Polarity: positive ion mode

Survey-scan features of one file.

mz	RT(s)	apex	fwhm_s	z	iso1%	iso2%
395.902	19	5.1e0	7	-	-	-
113.941	20	1.9e1	28	-	-	-
101.508	20	1.5e1	22	-	-	-
100.013	20	1.3e1	11	-	-	-
452.756	20	8.1e0	5	-	-	-
306.883	21	1.2e1	8	-	-	-
302.871	22	2.6e1	8	-	-	-
146.956	22	2.3e1	7	-	-	-
521.728	22	1.0e1	6	-	-	-
457.797	22	6.1e0	8	-	-	-
113.964	23	1.6e1	8	-	-	-
152.464	23	8.1e0	11	-	-	-
453.761	23	8.1e0	9	-	-	-
271.865	24	1.0e1	6	-	-	-
187.984	26	1.3e1	11	-	-	-
252.865	26	1.3e1	6	-	-	-
341.827	26	1.1e1	8	-	-	-
509.691	26	7.1e0	8	-	-	-
493.780	26	6.9e0	8	-	-	-
383.843	26	4.1e0	8	-	-	-
146.961	27	2.6e1	19	-	-	-
112.955	27	8.7e0	13	-	-	-
211.434	27	7.1e0	6	-	-	-
108.964	28	2.4e1	40	-	-	-
433.756	28	1.7e1	6	-	-	-
163.969	28	1.6e1	11	-	-	-
116.955	29	3.0e1	12	-	-	-
223.072	29	1.3e1	13	-	-	-
434.728	29	1.0e1	9	-	-	-
423.908	29	9.1e0	5	-	-	-
163.097	29	9.1e0	12	-	-	-
399.748	29	7.3e0	7	-	-	-
113.968	30	2.1e1	14	-	-	-
263.901	30	1.1e1	5	-	-	-
386.917	30	8.1e0	6	-	-	-
109.972	31	1.7e1	8	-	-	-
301.858	31	1.5e1	10	-	-	-
429.743	31	1.2e1	9	-	-	-
523.728	31	5.1e0	10	-	-	-
161.975	32	1.9e1	8	-	-	-
